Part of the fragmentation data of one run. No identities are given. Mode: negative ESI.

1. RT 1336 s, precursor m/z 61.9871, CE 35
>10%:
61.987, 61.995
<10%:
60.992

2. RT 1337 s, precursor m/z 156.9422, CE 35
>10%:
90.970, 93.053, 130.040
<10%:
65.013, 74.993, 92.049, 115.029, 156.943

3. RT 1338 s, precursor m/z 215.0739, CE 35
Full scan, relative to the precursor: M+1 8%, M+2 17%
>10%:
65.957, 66.965, 148.961, 149.116, 174.940, 215.074
<10%:
74.993, 92.049, 93.053, 138.039, 139.042, 142.997, 144.000, 144.008, 147.100, 149.962, 158.008, 159.011, 188.954, 192.951

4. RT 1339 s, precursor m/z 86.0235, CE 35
>10%:
86.024
<10%:
52.985, 67.970

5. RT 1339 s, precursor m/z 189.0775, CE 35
>10%:
74.993, 148.961
<10%:
65.013, 65.997, 82.040, 90.970, 105.045, 106.040, 120.056, 121.040, 147.067, 148.051, 149.962, 162.067, 174.940, 189.078

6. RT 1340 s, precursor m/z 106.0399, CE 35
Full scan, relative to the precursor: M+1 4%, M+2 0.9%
>10%:
64.018, 65.013, 106.040
<10%:
79.029

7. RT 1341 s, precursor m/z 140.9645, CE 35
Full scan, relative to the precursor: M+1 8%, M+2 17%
>10%:
74.993
<10%:
63.961, 99.055, 114.009

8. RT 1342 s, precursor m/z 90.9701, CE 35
>10%:
50.002, 74.990, 90.970
<10%:
54.974, 59.966, 64.018, 65.013, 76.904

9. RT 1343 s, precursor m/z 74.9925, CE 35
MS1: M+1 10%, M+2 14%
>10%:
74.993
<10%:
59.966

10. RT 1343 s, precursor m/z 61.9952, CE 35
>10%:
61.987, 61.995
<10%:
60.992

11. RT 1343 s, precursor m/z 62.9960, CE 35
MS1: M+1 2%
>10%:
62.996
<10%:
60.992

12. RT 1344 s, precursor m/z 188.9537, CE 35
>10%:
74.993, 148.961, 174.940, 188.954
<10%:
65.013, 90.970, 106.040, 120.056, 132.983, 147.067, 148.051, 162.067

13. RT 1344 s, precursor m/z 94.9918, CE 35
>10%:
76.969, 94.992
<10%:
58.971

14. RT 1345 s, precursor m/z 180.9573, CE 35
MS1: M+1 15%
>10%:
74.993, 140.965, 158.975
<10%:
180.957

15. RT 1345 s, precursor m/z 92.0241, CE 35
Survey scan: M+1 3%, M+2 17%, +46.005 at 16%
>10%:
65.013, 92.024
<10%:
50.002

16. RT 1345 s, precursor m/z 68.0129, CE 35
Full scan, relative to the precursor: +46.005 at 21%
>10%:
50.002, 68.013
<10%:
65.997

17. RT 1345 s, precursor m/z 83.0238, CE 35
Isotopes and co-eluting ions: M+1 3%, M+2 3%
>10%:
83.024
<10%:
65.013, 65.997, 68.000

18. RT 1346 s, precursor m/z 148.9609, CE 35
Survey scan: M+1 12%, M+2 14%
>10%:
74.993, 148.961
<10%:
65.013, 65.997, 75.993, 81.045, 106.040, 107.024, 121.051, 122.035

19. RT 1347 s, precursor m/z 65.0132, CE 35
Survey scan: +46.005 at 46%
>10%:
65.013
<10%:
64.006

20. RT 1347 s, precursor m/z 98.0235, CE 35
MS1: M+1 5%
>10%:
98.024
<10%:
66.009, 70.029, 72.063, 72.080, 72.100, 80.013, 80.024

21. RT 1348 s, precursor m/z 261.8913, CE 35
>10%:
60.992, 74.993, 241.895, 248.902, 261.891
<10%:
56.926, 56.943, 58.989, 75.095, 86.908, 230.140

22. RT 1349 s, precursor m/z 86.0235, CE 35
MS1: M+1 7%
>10%:
86.024
<10%:
57.968, 68.013

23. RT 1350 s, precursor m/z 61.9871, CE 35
>10%:
61.987, 61.995
<10%:
60.992

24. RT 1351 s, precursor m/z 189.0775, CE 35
>10%:
74.993, 148.961
<10%:
65.013, 65.997, 82.040, 90.970, 105.045, 106.040, 107.024, 109.040, 120.056, 147.067, 148.051, 149.962, 162.067, 174.941, 189.078

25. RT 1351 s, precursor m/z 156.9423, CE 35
>10%:
90.970, 93.053, 130.040
<10%:
65.013, 74.993, 92.049, 115.029, 156.943

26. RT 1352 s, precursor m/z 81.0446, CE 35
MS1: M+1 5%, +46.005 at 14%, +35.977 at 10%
>10%:
65.013, 81.045
<10%:
54.034, 64.018

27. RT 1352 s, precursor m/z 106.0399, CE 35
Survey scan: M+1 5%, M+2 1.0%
>10%:
65.013, 106.040
<10%:
64.018, 79.029

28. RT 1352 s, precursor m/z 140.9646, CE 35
>10%:
74.993
<10%:
63.961, 99.055

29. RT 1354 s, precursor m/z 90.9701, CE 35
>10%:
50.002, 74.990, 90.970
<10%:
59.966, 64.005, 64.018, 64.024, 65.013

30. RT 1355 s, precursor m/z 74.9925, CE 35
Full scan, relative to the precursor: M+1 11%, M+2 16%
>10%:
74.993
<10%:
59.966, 72.992

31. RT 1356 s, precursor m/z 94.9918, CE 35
>10%:
76.969, 94.992
<10%:
58.971, 68.013

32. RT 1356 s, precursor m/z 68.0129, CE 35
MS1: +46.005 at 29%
>10%:
50.002, 68.013
<10%:
65.997

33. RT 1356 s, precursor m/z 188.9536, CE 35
>10%:
74.993, 148.961, 188.954
<10%:
56.995, 65.013, 90.970, 106.040, 120.056, 147.067, 148.051, 162.067, 174.941

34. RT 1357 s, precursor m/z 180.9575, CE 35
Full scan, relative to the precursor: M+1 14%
>10%:
74.993, 140.965, 158.975
<10%:
180.957

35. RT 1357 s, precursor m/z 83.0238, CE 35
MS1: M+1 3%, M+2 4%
>10%:
83.024
<10%:
65.013, 68.000

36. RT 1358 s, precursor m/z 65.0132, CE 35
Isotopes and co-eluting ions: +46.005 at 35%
>10%:
65.013
<10%:
64.006

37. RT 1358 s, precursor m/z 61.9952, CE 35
>10%:
61.987, 61.995
<10%:
60.992

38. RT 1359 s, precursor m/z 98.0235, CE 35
>10%:
98.024
<10%:
54.925, 66.009, 68.013, 69.041, 69.048, 70.029, 80.013, 80.024

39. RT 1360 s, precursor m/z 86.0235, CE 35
>10%:
86.024
<10%:
56.087, 58.029, 59.013, 68.013, 72.975

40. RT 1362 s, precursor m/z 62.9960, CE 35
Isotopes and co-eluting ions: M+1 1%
>10%:
62.996

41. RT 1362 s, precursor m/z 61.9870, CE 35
>10%:
61.987, 61.995
<10%:
60.992

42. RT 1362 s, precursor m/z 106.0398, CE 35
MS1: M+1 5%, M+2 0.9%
>10%:
64.018, 65.013, 106.040
<10%:
79.029

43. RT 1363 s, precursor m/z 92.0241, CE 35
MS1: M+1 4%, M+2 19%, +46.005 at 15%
>10%:
65.013, 92.024
<10%:
50.002

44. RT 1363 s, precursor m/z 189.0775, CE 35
>10%:
74.993, 148.961
<10%:
65.013, 65.997, 82.040, 90.970, 106.040, 120.056, 121.040, 147.067, 148.051, 149.962, 162.066, 174.940, 189.078

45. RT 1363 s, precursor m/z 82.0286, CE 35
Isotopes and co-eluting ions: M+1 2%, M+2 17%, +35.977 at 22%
>10%:
82.029
<10%:
55.018, 64.018, 65.997, 66.009

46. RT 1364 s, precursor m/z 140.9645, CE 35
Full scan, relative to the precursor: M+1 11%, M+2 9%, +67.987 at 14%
>10%:
74.993
<10%:
63.961, 99.055, 114.008

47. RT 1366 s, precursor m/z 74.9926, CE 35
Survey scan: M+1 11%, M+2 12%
>10%:
74.993
<10%:
59.966, 72.992

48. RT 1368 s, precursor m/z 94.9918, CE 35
>10%:
76.969, 94.992
<10%:
58.971, 68.013

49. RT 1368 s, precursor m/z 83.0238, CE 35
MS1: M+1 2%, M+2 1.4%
>10%:
83.024
<10%:
56.000, 65.013, 65.997, 68.000

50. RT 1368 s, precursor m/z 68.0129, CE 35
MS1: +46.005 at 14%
>10%:
50.002, 68.013
<10%:
65.997

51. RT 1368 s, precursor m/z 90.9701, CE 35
>10%:
50.002, 90.970
<10%:
53.069, 59.966, 64.006, 64.012, 64.018, 64.929, 65.013, 72.001, 74.990

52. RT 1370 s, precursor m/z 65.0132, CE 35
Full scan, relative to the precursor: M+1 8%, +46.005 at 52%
>10%:
65.013
<10%:
64.006

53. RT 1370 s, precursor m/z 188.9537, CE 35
>10%:
74.993, 148.961, 174.941, 188.954
<10%:
65.013, 65.997, 82.040, 90.970, 106.040, 120.056, 132.983, 147.067, 148.051, 149.962, 162.067

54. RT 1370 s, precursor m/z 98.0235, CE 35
>10%:
98.024
<10%:
66.009, 68.013, 68.024, 70.029, 80.013, 80.024

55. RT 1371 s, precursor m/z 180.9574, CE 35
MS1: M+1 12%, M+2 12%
>10%:
74.993, 140.965, 158.975
<10%:
180.957

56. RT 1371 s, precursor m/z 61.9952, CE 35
>10%:
61.987, 61.995
<10%:
60.992

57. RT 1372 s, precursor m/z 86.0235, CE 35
>10%:
86.024
<10%:
57.992, 58.029, 68.013

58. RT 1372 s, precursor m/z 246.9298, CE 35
>10%:
74.993, 140.965, 158.976, 180.958, 206.937, 206.952, 224.948, 233.924, 246.930
<10%:
54.904, 74.001, 76.990, 78.875, 79.029, 81.045, 87.880, 87.895, 94.992, 170.006, 220.933, 231.164

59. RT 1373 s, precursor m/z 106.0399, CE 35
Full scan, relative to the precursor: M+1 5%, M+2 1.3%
>10%:
64.018, 65.013, 106.040
<10%:
79.029

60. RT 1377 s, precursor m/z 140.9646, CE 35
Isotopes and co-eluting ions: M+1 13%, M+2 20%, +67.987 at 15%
>10%:
74.993
<10%:
63.961, 99.055, 114.009

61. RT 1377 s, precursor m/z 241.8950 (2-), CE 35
>10%:
60.992, 74.993, 94.992, 148.051, 175.975, 195.919, 208.908, 215.094, 215.915, 216.045, 217.914, 221.899, 228.905, 229.433, 241.895, 250.900, 250.913, 302.024, 354.875, 356.838, 383.411, 431.830

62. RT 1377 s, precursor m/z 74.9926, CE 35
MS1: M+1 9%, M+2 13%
>10%:
74.993
<10%:
57.992, 59.966, 72.992

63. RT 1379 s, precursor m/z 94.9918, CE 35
>10%:
76.969, 94.992
<10%:
58.971, 68.013

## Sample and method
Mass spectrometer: Q Exactive
Preparation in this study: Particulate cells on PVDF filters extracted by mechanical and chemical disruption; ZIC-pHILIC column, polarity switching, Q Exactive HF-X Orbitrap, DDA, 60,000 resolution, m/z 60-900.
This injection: latitude and longitude as deposited: 48.15 N, 123.01 W; time: 6 hours; method: HILIC negative mode DDA; treatment: 13C7,15N-labelled homarine; material: marine particulate matter on filter; setting: Puget Sound seawater, 8 m depth, summer; dose: 90 nM
Title: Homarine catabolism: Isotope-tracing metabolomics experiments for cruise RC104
